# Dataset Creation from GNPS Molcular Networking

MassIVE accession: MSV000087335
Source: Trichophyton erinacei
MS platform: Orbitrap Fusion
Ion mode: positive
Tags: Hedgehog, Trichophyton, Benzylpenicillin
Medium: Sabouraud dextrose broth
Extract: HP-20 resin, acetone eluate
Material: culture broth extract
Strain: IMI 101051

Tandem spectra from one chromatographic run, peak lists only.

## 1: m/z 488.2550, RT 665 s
{171.0841, 1%}
{188.1401, 7%}
{290.1270, 3%}
{318.1181, 8%}
{341.1051, 3%}
{347.1940, 1%}
{375.1740, 11%}
{403.1811, 1%}
{443.1891, 2%}
{459.2350, 1%}
{460.2691, 100%}
{461.2291, 13%}
{470.2310, 11%}
{471.2891, 2%}

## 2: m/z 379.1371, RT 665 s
{135.1011, 4%}
{243.1171, 54%}
{244.0931, 100%}
{245.1001, 28%}
{259.1151, 3%}
{275.1151, 5%}
{291.1520, 4%}
{318.0930, 5%}
{319.1311, 9%}
{336.2350, 7%}
{344.1900, 7%}
{361.1841, 8%}
{362.1180, 76%}
{363.1021, 12%}

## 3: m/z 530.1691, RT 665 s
{362.1120, 13%}
{388.1201, 100%}
{389.0421, 21%}
{399.1911, 4%}
{445.0811, 10%}
{484.1011, 7%}
{485.1060, 5%}
{493.0791, 8%}
{494.2130, 6%}
{502.2841, 13%}
{503.1721, 5%}
{511.1581, 27%}
{512.2120, 31%}
{513.0920, 6%}

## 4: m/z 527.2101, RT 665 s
{243.0880, 11%}
{364.0770, 12%}
{381.2460, 7%}
{457.4431, 7%}
{461.1251, 52%}
{462.0911, 13%}
{467.4631, 7%}
{482.2381, 8%}
{491.1311, 47%}
{492.1311, 14%}
{499.2340, 34%}
{500.3181, 19%}
{509.2381, 100%}
{510.2630, 41%}

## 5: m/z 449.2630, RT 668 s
{143.0240, 4%}
{171.0931, 24%}
{205.1041, 5%}
{279.1671, 95%}
{280.0941, 17%}
{290.0721, 6%}
{318.1400, 100%}
{319.1161, 20%}
{336.1431, 18%}
{337.0831, 3%}
{403.2281, 18%}
{404.2040, 5%}
{431.2210, 20%}
{432.2111, 5%}

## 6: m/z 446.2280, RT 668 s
{188.1221, 23%}
{189.0831, 2%}
{290.1511, 5%}
{299.1390, 6%}
{318.1511, 10%}
{333.0851, 3%}
{375.2120, 2%}
{401.1781, 6%}
{402.1831, 2%}
{416.9480, 2%}
{418.2191, 100%}
{419.2241, 26%}
{428.1711, 18%}
{429.1671, 4%}

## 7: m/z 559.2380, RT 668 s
{224.0441, 9%}
{412.3011, 10%}
{431.1770, 18%}
{446.1660, 34%}
{488.2231, 9%}
{514.2241, 25%}
{515.0811, 12%}
{522.2311, 12%}
{530.3190, 9%}
{531.2441, 100%}
{532.3311, 32%}
{540.2421, 28%}
{541.1810, 54%}
{542.1931, 34%}

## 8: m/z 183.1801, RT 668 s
{70.0181, 4%}
{86.1041, 2%}
{127.0721, 12%}
{138.1591, 88%}
{139.1371, 8%}
{155.1671, 100%}
{156.1401, 7%}
{164.9831, 1%}

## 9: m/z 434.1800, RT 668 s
{305.1370, 12%}
{317.1031, 13%}
{363.1510, 16%}
{364.1641, 100%}
{365.2321, 21%}
{388.1700, 23%}
{389.1701, 25%}
{391.0240, 31%}
{405.1320, 18%}
{406.1221, 24%}
{407.1781, 26%}
{415.1490, 57%}
{416.2090, 65%}
{417.2260, 32%}

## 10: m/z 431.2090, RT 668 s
{243.9291, 11%}
{284.0610, 15%}
{318.0580, 21%}
{334.1620, 15%}
{384.4741, 13%}
{385.2161, 25%}
{386.1391, 28%}
{387.1831, 17%}
{395.2031, 15%}
{401.2551, 25%}
{403.2141, 65%}
{404.2761, 41%}
{413.2471, 100%}
{414.2241, 91%}

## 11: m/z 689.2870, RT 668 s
{433.2041, 15%}
{493.2081, 36%}
{545.2340, 13%}
{547.2610, 28%}
{590.2751, 22%}
{591.2761, 12%}
{632.2491, 15%}
{644.2810, 14%}
{652.3300, 16%}
{661.2911, 100%}
{662.2601, 36%}
{670.2581, 25%}
{671.2610, 79%}
{672.2410, 30%}

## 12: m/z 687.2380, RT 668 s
{557.1541, 10%}
{598.1421, 11%}
{621.2720, 24%}
{623.2341, 11%}
{633.1790, 23%}
{641.3271, 9%}
{642.3071, 28%}
{643.2070, 14%}
{651.3171, 29%}
{652.0570, 45%}
{659.2310, 17%}
{660.1890, 9%}
{669.2740, 100%}
{670.1960, 66%}

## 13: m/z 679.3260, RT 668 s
{223.2121, 10%}
{322.1400, 15%}
{508.2170, 35%}
{509.1880, 9%}
{511.1560, 18%}
{519.1220, 9%}
{548.1450, 16%}
{565.1541, 65%}
{566.2430, 11%}
{594.2340, 30%}
{656.9730, 9%}
{661.2491, 18%}
{662.2250, 100%}
{663.2231, 21%}

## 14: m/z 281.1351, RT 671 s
{167.0311, 5%}
{169.0920, 5%}
{195.0421, 8%}
{207.0850, 5%}
{209.0540, 4%}
{210.1791, 4%}
{235.1591, 56%}
{236.2131, 13%}
{237.1730, 15%}
{238.1241, 6%}
{253.1331, 100%}
{254.1100, 27%}
{263.0510, 73%}
{264.0741, 18%}

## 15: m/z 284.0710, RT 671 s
{211.0271, 5%}
{223.0130, 3%}
{235.0410, 6%}
{235.9671, 2%}
{237.0641, 17%}
{238.1450, 10%}
{239.1010, 19%}
{240.1081, 4%}
{247.0071, 5%}
{255.0381, 14%}
{256.1041, 100%}
{257.0550, 17%}
{265.0551, 8%}
{266.1131, 7%}

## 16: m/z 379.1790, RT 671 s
{135.1411, 4%}
{243.1211, 58%}
{244.1331, 100%}
{245.0891, 27%}
{259.1301, 3%}
{275.1461, 6%}
{291.1341, 4%}
{318.0930, 4%}
{319.1681, 9%}
{336.1220, 7%}
{344.1400, 6%}
{361.1451, 11%}
{362.1120, 70%}
{363.1011, 12%}

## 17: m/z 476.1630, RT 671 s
{334.1581, 10%}
{363.2531, 11%}
{388.1381, 35%}
{429.1731, 22%}
{430.1221, 19%}
{431.2260, 25%}
{433.1331, 14%}
{440.1911, 36%}
{447.1891, 31%}
{448.1400, 41%}
{449.1360, 19%}
{457.1851, 75%}
{458.2000, 100%}
{459.1481, 63%}

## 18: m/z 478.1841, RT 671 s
{303.2201, 14%}
{334.1581, 17%}
{362.1151, 14%}
{388.1311, 55%}
{389.0681, 21%}
{408.2210, 20%}
{431.2361, 35%}
{432.2331, 14%}
{434.1050, 13%}
{441.2951, 17%}
{449.1941, 35%}
{450.2560, 27%}
{459.1581, 100%}
{460.2010, 35%}

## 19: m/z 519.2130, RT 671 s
{309.1270, 15%}
{375.2921, 11%}
{446.0500, 13%}
{472.2200, 12%}
{473.1911, 32%}
{474.2320, 21%}
{475.2780, 21%}
{483.2511, 11%}
{490.1931, 16%}
{491.1931, 63%}
{500.1691, 63%}
{501.2040, 100%}
{502.1671, 37%}
{503.0231, 23%}

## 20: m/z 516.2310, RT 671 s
{344.1780, 9%}
{357.1711, 8%}
{372.1920, 9%}
{385.0531, 10%}
{401.0830, 8%}
{403.3221, 11%}
{470.2220, 17%}
{471.1620, 28%}
{472.2101, 13%}
{481.2021, 9%}
{488.1831, 19%}
{489.1631, 32%}
{498.2081, 100%}
{499.0740, 61%}

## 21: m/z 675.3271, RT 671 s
{437.3151, 17%}
{481.2401, 37%}
{543.2661, 21%}
{587.2250, 54%}
{609.1670, 17%}
{613.2841, 22%}
{631.2810, 58%}
{638.2731, 19%}
{639.2111, 44%}
{640.0510, 19%}
{648.2380, 19%}
{656.2380, 32%}
{657.2170, 100%}
{658.2090, 61%}

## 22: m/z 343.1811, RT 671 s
{127.1561, 18%}
{153.0740, 3%}
{155.0911, 54%}
{189.0490, 100%}
{228.2760, 2%}
{248.8690, 2%}
{258.7390, 2%}
{268.2701, 19%}
{284.0350, 4%}
{286.0560, 3%}
{314.3150, 3%}
{325.2400, 4%}
{328.1070, 4%}
{339.2960, 7%}

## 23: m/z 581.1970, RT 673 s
{374.1601, 6%}
{418.1370, 14%}
{419.0910, 4%}
{437.2050, 14%}
{497.2251, 7%}
{515.1810, 100%}
{516.1830, 30%}
{527.1401, 7%}
{545.1771, 89%}
{546.1821, 26%}
{552.2471, 5%}
{562.2220, 10%}
{563.2030, 76%}
{564.1700, 24%}

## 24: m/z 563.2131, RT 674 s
{418.1891, 39%}
{419.1861, 31%}
{469.2061, 11%}
{497.1711, 32%}
{498.1131, 12%}
{499.1871, 35%}
{500.1160, 12%}
{509.2050, 7%}
{515.2001, 60%}
{516.2100, 20%}
{527.1910, 82%}
{528.1740, 24%}
{545.2141, 100%}
{546.1650, 31%}

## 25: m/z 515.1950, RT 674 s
{179.1351, 40%}
{291.0561, 17%}
{309.0840, 29%}
{341.0951, 6%}
{370.1941, 8%}
{374.1671, 8%}
{403.0621, 7%}
{419.0831, 7%}
{452.1801, 6%}
{453.1761, 7%}
{469.1490, 67%}
{470.1220, 20%}
{497.1371, 100%}
{498.1731, 39%}

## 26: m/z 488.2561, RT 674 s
{188.0880, 3%}
{284.0571, 1%}
{290.1031, 1%}
{318.1941, 4%}
{341.1831, 2%}
{375.1561, 19%}
{376.2310, 3%}
{403.1340, 2%}
{416.2720, 2%}
{443.2021, 2%}
{460.2440, 100%}
{461.2000, 12%}
{470.1750, 11%}
{471.1360, 2%}

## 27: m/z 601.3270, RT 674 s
{318.1330, 4%}
{403.1311, 6%}
{431.1841, 8%}
{488.3021, 24%}
{489.1991, 5%}
{499.4391, 3%}
{529.3351, 3%}
{556.2950, 8%}
{557.1531, 2%}
{573.2930, 100%}
{574.3401, 27%}
{583.3311, 16%}
{584.3030, 7%}
{587.4600, 3%}

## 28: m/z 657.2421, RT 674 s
{542.2271, 14%}
{544.1071, 10%}
{590.2321, 11%}
{591.2791, 11%}
{594.2881, 10%}
{612.1450, 14%}
{620.2581, 22%}
{621.3041, 14%}
{628.2480, 13%}
{629.2801, 25%}
{630.1560, 10%}
{638.2031, 100%}
{639.2631, 63%}
{640.2490, 39%}

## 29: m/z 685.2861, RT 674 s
{525.2740, 13%}
{619.3361, 13%}
{622.1620, 15%}
{637.4631, 17%}
{639.4341, 13%}
{640.3571, 12%}
{648.1411, 24%}
{649.2170, 39%}
{650.1100, 27%}
{657.3470, 34%}
{666.2811, 72%}
{667.1671, 100%}
{668.2241, 72%}
{669.3120, 13%}

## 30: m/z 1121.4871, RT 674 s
{469.0730, 8%}
{653.3470, 18%}
{679.2181, 9%}
{724.1871, 11%}
{781.3130, 10%}
{834.3870, 18%}
{862.4390, 9%}
{951.3580, 9%}
{952.3231, 8%}
{1050.6631, 10%}
{1076.6361, 9%}
{1093.4470, 100%}
{1103.4871, 64%}
{1104.4481, 39%}

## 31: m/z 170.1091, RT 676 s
{115.0690, 13%}
{116.1140, 5%}
{142.0441, 100%}
{143.1291, 12%}

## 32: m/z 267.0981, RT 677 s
{169.0431, 7%}
{170.0341, 45%}
{195.1400, 4%}
{207.1801, 7%}
{208.1260, 2%}
{211.0861, 12%}
{221.1130, 10%}
{223.0751, 85%}
{223.7741, 4%}
{238.0860, 7%}
{239.0470, 100%}
{239.7801, 10%}
{248.2581, 3%}
{249.1101, 59%}

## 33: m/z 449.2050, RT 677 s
{143.0970, 3%}
{171.0881, 22%}
{233.1760, 4%}
{279.1940, 85%}
{280.1411, 11%}
{290.1461, 7%}
{318.1381, 100%}
{319.1430, 17%}
{336.1400, 15%}
{403.2141, 20%}
{404.2421, 5%}
{420.1341, 6%}
{431.2061, 25%}
{432.0491, 6%}

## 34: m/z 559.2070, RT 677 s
{427.1741, 12%}
{429.1701, 14%}
{500.1651, 13%}
{512.1600, 21%}
{514.2471, 46%}
{522.2081, 13%}
{523.1451, 28%}
{524.0890, 17%}
{530.1880, 27%}
{531.3091, 39%}
{532.2471, 28%}
{540.1960, 62%}
{541.2150, 100%}
{542.2061, 73%}

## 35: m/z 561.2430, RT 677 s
{313.1241, 8%}
{417.1431, 10%}
{429.1391, 14%}
{445.1360, 8%}
{514.2170, 11%}
{515.2330, 19%}
{516.2250, 11%}
{517.2211, 11%}
{524.2300, 14%}
{530.1830, 12%}
{532.1310, 34%}
{533.2031, 22%}
{542.2500, 100%}
{543.2621, 54%}

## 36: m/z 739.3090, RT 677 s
{302.1520, 79%}
{353.1920, 42%}
{354.1901, 17%}
{359.1690, 12%}
{381.2101, 36%}
{382.2041, 11%}
{410.2761, 21%}
{420.1420, 17%}
{438.2491, 94%}
{439.2561, 17%}
{551.2911, 29%}
{569.2371, 100%}
{570.0781, 22%}
{721.2380, 12%}

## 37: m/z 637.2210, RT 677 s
{397.1790, 49%}
{451.2861, 14%}
{508.3141, 24%}
{565.2740, 12%}
{570.2001, 13%}
{571.2881, 11%}
{591.2330, 14%}
{599.9941, 17%}
{601.1960, 20%}
{608.2681, 22%}
{618.1841, 95%}
{619.1871, 100%}
{620.2361, 45%}
{628.7651, 14%}

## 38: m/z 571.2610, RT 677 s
{450.2531, 8%}
{468.1230, 10%}
{495.4631, 6%}
{496.2681, 43%}
{497.3250, 13%}
{507.1100, 11%}
{525.1280, 12%}
{526.2671, 6%}
{535.1691, 22%}
{536.1591, 6%}
{543.3030, 29%}
{544.1540, 14%}
{553.2781, 100%}
{554.2161, 23%}

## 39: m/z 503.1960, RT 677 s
{359.1631, 13%}
{413.0721, 13%}
{417.2331, 12%}
{454.3081, 16%}
{456.1481, 18%}
{457.1360, 18%}
{458.1100, 20%}
{459.1711, 35%}
{467.1750, 15%}
{474.2460, 65%}
{475.1931, 29%}
{484.2391, 100%}
{485.1681, 85%}
{486.0220, 12%}

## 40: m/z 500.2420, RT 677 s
{325.1760, 12%}
{353.2121, 51%}
{354.0710, 11%}
{369.0581, 14%}
{444.1331, 11%}
{454.2780, 17%}
{455.1111, 20%}
{456.2010, 16%}
{464.2541, 20%}
{465.1631, 13%}
{472.0741, 58%}
{473.1631, 23%}
{482.1931, 100%}
{483.1890, 53%}

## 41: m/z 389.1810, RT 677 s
{171.1141, 4%}
{238.1450, 1%}
{260.1230, 1%}
{275.2121, 2%}
{276.0050, 2%}
{318.1911, 46%}
{319.0911, 7%}
{360.1750, 7%}
{361.1551, 100%}
{362.1880, 18%}
{370.0730, 2%}
{371.0681, 6%}
{372.0601, 4%}
{382.9130, 1%}

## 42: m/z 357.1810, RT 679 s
{130.0761, 3%}
{143.1351, 7%}
{164.0541, 13%}
{171.0931, 14%}
{175.2030, 10%}
{198.1270, 46%}
{199.2041, 8%}
{210.0861, 54%}
{211.0001, 3%}
{244.1060, 12%}
{244.9981, 3%}
{311.2291, 100%}
{312.2090, 29%}
{339.1841, 7%}

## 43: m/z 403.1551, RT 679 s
{341.2131, 8%}
{343.0710, 7%}
{355.1060, 7%}
{357.1630, 27%}
{358.1741, 49%}
{359.1371, 23%}
{360.2341, 11%}
{367.1510, 14%}
{373.1100, 11%}
{374.2991, 7%}
{375.1911, 42%}
{376.1260, 14%}
{385.2180, 100%}
{386.1290, 35%}

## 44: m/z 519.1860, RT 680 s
{280.9331, 19%}
{357.1660, 14%}
{470.3040, 15%}
{471.2130, 15%}
{473.2220, 21%}
{474.2161, 16%}
{475.1700, 14%}
{483.1530, 26%}
{490.2421, 21%}
{491.1620, 44%}
{500.2631, 51%}
{501.2041, 100%}
{502.1290, 34%}
{503.0471, 23%}

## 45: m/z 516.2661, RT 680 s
{373.2501, 10%}
{385.1711, 9%}
{469.0351, 9%}
{470.1641, 16%}
{471.1750, 17%}
{472.1851, 8%}
{473.1560, 9%}
{480.2251, 14%}
{481.1861, 17%}
{488.1601, 32%}
{489.1611, 29%}
{498.1971, 100%}
{499.1911, 84%}
{500.2071, 10%}

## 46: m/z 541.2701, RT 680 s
{287.2301, 57%}
{288.1991, 17%}
{359.1581, 30%}
{395.2231, 22%}
{413.2391, 19%}
{433.2830, 26%}
{451.2391, 49%}
{496.1051, 17%}
{505.2801, 37%}
{506.2570, 18%}
{513.2131, 21%}
{522.2530, 34%}
{523.2291, 100%}
{524.2241, 40%}

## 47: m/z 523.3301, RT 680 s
{359.1471, 15%}
{377.2771, 17%}
{428.1080, 15%}
{445.1790, 14%}
{450.2041, 14%}
{475.1831, 25%}
{487.2301, 29%}
{493.1781, 21%}
{494.7961, 100%}
{496.2140, 31%}
{505.2371, 90%}
{506.2471, 32%}
{507.2700, 15%}
{509.3851, 59%}

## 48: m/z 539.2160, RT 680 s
{375.0970, 15%}
{408.1081, 14%}
{425.0941, 16%}
{426.0401, 14%}
{493.2141, 23%}
{494.1620, 20%}
{495.2650, 16%}
{496.3111, 15%}
{504.1741, 16%}
{509.2241, 15%}
{511.2991, 22%}
{512.1300, 23%}
{521.2191, 96%}
{522.2330, 100%}

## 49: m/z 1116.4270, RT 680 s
{564.2430, 18%}
{734.3391, 32%}
{803.3401, 29%}
{831.3491, 73%}
{832.3281, 29%}
{849.3311, 100%}
{850.3640, 37%}
{906.3231, 42%}
{907.4061, 18%}
{1070.3540, 47%}
{1071.2910, 26%}
{1088.4081, 29%}
{1098.3961, 72%}
{1099.4110, 35%}

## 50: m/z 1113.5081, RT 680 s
{625.2340, 31%}
{811.7970, 24%}
{829.0710, 19%}
{831.2910, 19%}
{1023.3180, 18%}
{1032.3521, 25%}
{1033.3540, 22%}
{1069.3990, 36%}
{1077.2271, 30%}
{1078.3130, 39%}
{1086.4270, 23%}
{1087.2130, 66%}
{1095.3861, 76%}
{1096.3561, 100%}

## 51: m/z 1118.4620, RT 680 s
{734.2701, 12%}
{735.3251, 17%}
{804.3051, 27%}
{831.3110, 20%}
{832.3210, 61%}
{849.3690, 30%}
{850.3220, 77%}
{906.3080, 15%}
{907.3210, 36%}
{1002.4401, 17%}
{1042.3900, 11%}
{1071.4491, 52%}
{1089.4680, 24%}
{1099.3771, 100%}

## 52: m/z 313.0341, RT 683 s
{198.0921, 100%}
{199.0551, 11%}
{226.0631, 4%}
{239.0931, 1%}
{241.1241, 2%}
{242.0611, 4%}
{243.0641, 1%}
{252.1381, 5%}
{267.0791, 14%}
{268.0741, 4%}
{269.1211, 5%}
{285.0950, 1%}
{295.0571, 3%}
{296.1141, 1%}

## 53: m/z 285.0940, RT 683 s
{172.1671, 1%}
{214.1301, 8%}
{215.0281, 1%}
{232.1170, 2%}
{238.2451, 2%}
{241.0541, 2%}
{242.0491, 100%}
{243.1201, 14%}
{256.0651, 2%}
{257.1750, 2%}
{260.0800, 18%}
{261.0171, 3%}
{267.0911, 2%}
{268.0830, 1%}

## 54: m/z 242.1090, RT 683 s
{196.0700, 1%}
{198.0241, 4%}
{198.9800, 1%}
{214.0581, 100%}
{215.1041, 12%}
{224.1081, 2%}
{232.0851, 27%}
{233.0200, 3%}

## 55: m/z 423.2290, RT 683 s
{262.1521, 1%}
{279.2360, 10%}
{357.1291, 54%}
{358.0861, 5%}
{377.1540, 2%}
{378.2151, 3%}
{380.1060, 2%}
{387.1501, 8%}
{394.0471, 1%}
{395.1841, 3%}
{396.1641, 1%}
{404.0781, 3%}
{405.1951, 100%}
{406.0721, 13%}

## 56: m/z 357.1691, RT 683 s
{143.0740, 5%}
{144.0811, 3%}
{164.1190, 12%}
{165.0011, 4%}
{171.1320, 14%}
{175.0390, 7%}
{198.0951, 33%}
{199.1501, 10%}
{210.1151, 44%}
{211.0680, 7%}
{244.1130, 11%}
{289.2111, 3%}
{311.2190, 100%}
{312.1281, 28%}

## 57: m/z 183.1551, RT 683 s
{70.0820, 5%}
{127.1301, 12%}
{138.1481, 83%}
{139.0991, 7%}
{155.1851, 100%}
{156.1460, 7%}
{165.0321, 2%}

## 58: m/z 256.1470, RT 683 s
{130.1581, 13%}
{168.1041, 97%}
{184.1101, 3%}
{188.0870, 3%}
{196.1301, 100%}
{197.1311, 4%}
{200.0961, 12%}
{210.1370, 75%}
{211.0361, 5%}
{212.1521, 6%}
{214.1261, 31%}
{227.1471, 2%}
{228.1371, 4%}
{238.1281, 25%}

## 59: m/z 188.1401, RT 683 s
{144.0851, 11%}
{146.0601, 100%}
{147.0301, 9%}
{160.1080, 1%}
{161.0420, 1%}
{170.0280, 3%}
{181.1050, 4%}

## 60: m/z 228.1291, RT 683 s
{120.0901, 31%}
{128.0961, 57%}
{130.1461, 12%}
{155.9931, 50%}
{171.9501, 14%}
{181.0760, 15%}
{182.1071, 25%}
{183.1591, 11%}
{186.1011, 38%}
{199.1620, 14%}
{200.1660, 100%}
{201.0551, 17%}
{209.0261, 10%}
{210.1160, 50%}

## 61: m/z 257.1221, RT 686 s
{195.0850, 2%}
{201.0431, 1%}
{211.1771, 11%}
{221.1411, 18%}
{229.1581, 100%}
{229.8230, 5%}
{239.0941, 83%}
{239.7320, 8%}

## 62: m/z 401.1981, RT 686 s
{257.1371, 4%}
{327.1371, 19%}
{341.1831, 2%}
{345.1581, 13%}
{346.0101, 2%}
{354.0721, 2%}
{355.1880, 5%}
{357.2010, 2%}
{365.0951, 3%}
{373.2050, 12%}
{374.1121, 2%}
{382.2050, 3%}
{383.2090, 100%}
{384.1641, 12%}

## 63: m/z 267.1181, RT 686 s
{130.0401, 8%}
{169.0611, 9%}
{170.0171, 12%}
{207.0491, 9%}
{211.1571, 21%}
{221.1281, 13%}
{222.2221, 4%}
{223.0770, 100%}
{224.0750, 3%}
{238.1051, 9%}
{239.0901, 40%}
{239.9511, 5%}
{248.0790, 4%}
{249.0981, 84%}

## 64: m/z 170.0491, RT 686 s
{115.0230, 7%}
{140.0820, 2%}
{141.0800, 10%}
{142.0541, 100%}
{152.1330, 7%}
{153.0730, 4%}
{163.9490, 5%}

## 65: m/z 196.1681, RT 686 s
{98.0581, 3%}
{109.0520, 1%}
{139.0520, 2%}
{167.1131, 7%}
{168.1011, 18%}
{169.0511, 3%}
{178.0611, 2%}
{181.1240, 100%}
{182.1270, 16%}
{191.1690, 2%}
{192.2420, 2%}

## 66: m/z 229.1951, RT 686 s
{67.9971, 10%}
{82.0470, 5%}
{100.0971, 59%}
{110.1431, 100%}
{126.0631, 5%}
{130.0691, 12%}
{141.1420, 4%}
{183.0400, 5%}
{185.1171, 13%}
{187.1141, 5%}
{200.0350, 5%}
{201.1751, 8%}
{211.1551, 17%}
{212.1561, 20%}

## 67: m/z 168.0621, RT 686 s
{66.9530, 32%}
{70.0890, 62%}
{110.8790, 19%}
{124.0640, 24%}
{139.1021, 100%}
{140.0240, 36%}
{140.9260, 43%}
{149.0050, 92%}
{153.0570, 22%}
{153.9170, 37%}
{160.9220, 19%}
{163.0200, 22%}
{164.1350, 21%}

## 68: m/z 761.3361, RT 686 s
{539.1741, 24%}
{572.0621, 14%}
{629.1990, 17%}
{647.2941, 24%}
{700.3311, 16%}
{715.1640, 22%}
{716.2590, 13%}
{724.3231, 17%}
{725.3080, 14%}
{732.2900, 28%}
{737.7630, 15%}
{742.2220, 81%}
{743.2460, 100%}
{744.2291, 45%}

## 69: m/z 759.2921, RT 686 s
{627.2330, 21%}
{645.2371, 19%}
{714.1821, 20%}
{716.2720, 16%}
{722.2050, 20%}
{723.2861, 41%}
{724.3721, 27%}
{731.2360, 18%}
{732.3491, 19%}
{740.3011, 100%}
{741.2921, 70%}
{742.2460, 83%}
{743.2661, 18%}
{750.3550, 21%}

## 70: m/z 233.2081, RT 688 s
{98.1291, 3%}
{120.0581, 2%}
{137.1201, 4%}
{148.0231, 21%}
{149.1131, 56%}
{150.1141, 2%}
{163.1231, 5%}
{165.0591, 94%}
{166.0581, 3%}
{177.0881, 56%}
{178.0831, 2%}
{204.0631, 6%}
{205.1631, 100%}
{206.1821, 4%}

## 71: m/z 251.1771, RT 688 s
{86.0890, 4%}
{135.1490, 2%}
{146.9280, 2%}
{157.9500, 2%}
{165.9211, 7%}
{203.0500, 2%}
{205.1031, 100%}
{206.1171, 19%}
{215.0430, 3%}
{222.0971, 3%}
{223.1421, 12%}
{224.0901, 7%}
{233.1641, 13%}
{233.9471, 4%}

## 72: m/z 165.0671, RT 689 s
{80.0011, 17%}
{94.0180, 1%}
{107.1261, 4%}
{108.1121, 100%}
{109.0790, 9%}
{110.0931, 2%}
{120.0040, 2%}
{122.1071, 3%}
{123.0651, 4%}
{136.0821, 8%}
{137.0741, 56%}
{138.0561, 3%}
{147.0531, 8%}
{148.0601, 13%}

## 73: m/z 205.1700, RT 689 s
{98.1091, 10%}
{120.0511, 5%}
{121.1241, 5%}
{132.0591, 8%}
{137.1221, 10%}
{148.1581, 10%}
{149.0780, 100%}
{150.0641, 9%}
{160.0921, 5%}
{163.1211, 8%}
{176.1231, 29%}
{177.1211, 12%}
{178.1310, 8%}
{188.1071, 10%}

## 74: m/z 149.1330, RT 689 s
{67.9841, 3%}
{94.0541, 3%}
{104.1031, 4%}
{106.0820, 2%}
{108.0601, 20%}
{120.0321, 100%}
{121.0431, 52%}
{122.0731, 13%}
{131.0781, 2%}
{132.0371, 68%}
{133.0141, 1%}

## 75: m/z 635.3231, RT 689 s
{221.2010, 37%}
{265.2331, 34%}
{309.1960, 25%}
{353.2090, 28%}
{397.3130, 30%}
{415.1010, 23%}
{519.9161, 22%}
{547.3370, 64%}
{568.2831, 24%}
{591.2900, 100%}
{599.2190, 21%}
{616.3210, 79%}
{617.2170, 79%}
{618.2241, 35%}

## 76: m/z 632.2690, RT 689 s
{506.2081, 19%}
{516.2830, 7%}
{536.2350, 21%}
{554.2491, 11%}
{560.2891, 7%}
{566.2330, 100%}
{567.0710, 12%}
{572.2770, 77%}
{578.3130, 27%}
{587.0231, 9%}
{596.2961, 46%}
{604.2791, 15%}
{614.2911, 52%}
{615.1421, 31%}

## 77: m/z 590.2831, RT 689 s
{317.2910, 3%}
{410.1140, 4%}
{440.4401, 4%}
{506.2650, 54%}
{507.2640, 13%}
{518.2731, 11%}
{519.2161, 8%}
{536.2241, 23%}
{543.2840, 3%}
{545.4150, 5%}
{554.1960, 22%}
{571.2230, 6%}
{572.2761, 100%}
{573.2621, 38%}

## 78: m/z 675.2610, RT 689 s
{531.9120, 19%}
{599.3640, 17%}
{629.3370, 25%}
{630.1711, 19%}
{631.2401, 27%}
{638.3201, 32%}
{640.3550, 17%}
{645.1990, 18%}
{646.3801, 33%}
{647.4180, 23%}
{648.1650, 21%}
{656.1691, 57%}
{657.2350, 100%}
{658.2800, 59%}

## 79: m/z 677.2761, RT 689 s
{486.1601, 17%}
{535.1421, 27%}
{543.2411, 15%}
{611.4720, 22%}
{631.8331, 18%}
{633.3201, 24%}
{640.3621, 28%}
{641.3981, 27%}
{648.1631, 18%}
{649.3240, 38%}
{658.3160, 23%}
{659.2631, 100%}
{660.1551, 18%}
{667.5991, 22%}

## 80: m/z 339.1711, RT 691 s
{132.1321, 6%}
{180.1391, 100%}
{194.1660, 26%}
{208.1351, 14%}
{226.1171, 7%}
{240.1061, 63%}
{265.0951, 3%}
{293.1711, 48%}
{294.0771, 5%}
{310.1641, 6%}
{311.1360, 6%}
{320.1671, 4%}
{321.1270, 15%}
{322.0161, 3%}

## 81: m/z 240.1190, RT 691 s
{144.0770, 2%}
{161.0460, 3%}
{182.9690, 2%}
{194.1631, 100%}
{195.1531, 12%}
{196.1431, 3%}
{198.0070, 2%}
{211.1620, 43%}
{212.1491, 62%}
{213.0681, 9%}
{222.1391, 18%}
{223.1631, 3%}
{226.2031, 3%}
{236.0120, 3%}

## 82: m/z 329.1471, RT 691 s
{230.0041, 70%}
{241.2041, 27%}
{245.1491, 35%}
{273.1411, 100%}
{274.0571, 41%}
{282.9211, 28%}
{284.1350, 70%}
{285.1490, 30%}
{299.1070, 25%}
{300.0131, 54%}
{301.0751, 44%}
{302.1260, 33%}
{311.0660, 70%}
{311.9850, 39%}

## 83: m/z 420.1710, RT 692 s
{263.0291, 21%}
{281.0691, 3%}
{291.1001, 100%}
{292.0000, 18%}
{292.8331, 3%}
{308.0930, 61%}
{309.1170, 92%}
{310.0370, 18%}
{356.0800, 2%}
{359.2071, 2%}
{374.1371, 31%}
{375.1481, 10%}
{402.1480, 50%}
{403.0691, 17%}

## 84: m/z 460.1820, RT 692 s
{394.2431, 30%}
{395.1031, 19%}
{413.1821, 41%}
{414.1151, 23%}
{415.2400, 23%}
{416.2721, 19%}
{425.1920, 18%}
{430.2121, 16%}
{431.2461, 36%}
{432.1720, 42%}
{433.1431, 33%}
{441.2180, 71%}
{442.2001, 100%}
{443.1190, 48%}

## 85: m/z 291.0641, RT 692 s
{263.0630, 100%}
{263.9661, 11%}
{281.1181, 20%}
{282.2250, 2%}

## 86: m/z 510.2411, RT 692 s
{379.2451, 23%}
{444.0970, 26%}
{463.0901, 31%}
{464.2341, 31%}
{465.2681, 40%}
{466.2110, 31%}
{467.2721, 21%}
{474.1701, 23%}
{481.2090, 64%}
{482.1941, 51%}
{483.1941, 27%}
{491.2170, 100%}
{492.1801, 99%}
{493.1971, 76%}

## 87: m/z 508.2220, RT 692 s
{364.1820, 11%}
{379.0740, 11%}
{437.0011, 8%}
{461.2161, 14%}
{462.1721, 21%}
{463.1351, 26%}
{465.3021, 15%}
{472.0861, 12%}
{478.3701, 8%}
{480.2321, 37%}
{481.1861, 41%}
{490.1861, 100%}
{491.1520, 58%}
{491.9691, 18%}

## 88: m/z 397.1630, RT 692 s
{211.1471, 4%}
{227.1271, 21%}
{237.9430, 3%}
{249.0471, 3%}
{252.0141, 3%}
{284.1641, 26%}
{300.0751, 5%}
{334.1681, 6%}
{351.1490, 6%}
{352.1490, 3%}
{368.1441, 19%}
{369.1940, 100%}
{370.1261, 3%}
{379.0851, 9%}

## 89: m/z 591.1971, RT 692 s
{238.1221, 8%}
{291.1081, 19%}
{388.1411, 13%}
{499.1681, 14%}
{501.1701, 10%}
{517.1401, 13%}
{531.1260, 8%}
{546.2040, 9%}
{547.2291, 9%}
{555.1780, 20%}
{556.1711, 9%}
{572.2621, 21%}
{573.1750, 100%}
{574.2120, 43%}

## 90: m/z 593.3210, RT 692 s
{290.9961, 7%}
{292.0341, 7%}
{389.0911, 8%}
{480.2261, 8%}
{500.1530, 8%}
{502.2281, 7%}
{518.2111, 11%}
{547.1860, 9%}
{548.2081, 11%}
{556.2161, 25%}
{564.2190, 10%}
{565.2451, 17%}
{574.1830, 100%}
{575.1470, 15%}

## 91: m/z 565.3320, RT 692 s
{255.8411, 24%}
{364.9840, 25%}
{423.2331, 26%}
{479.0701, 27%}
{480.2501, 78%}
{520.2441, 38%}
{521.3351, 22%}
{529.2921, 33%}
{536.1340, 28%}
{537.2160, 30%}
{546.2411, 58%}
{547.1671, 100%}
{548.2350, 28%}
{551.7551, 22%}
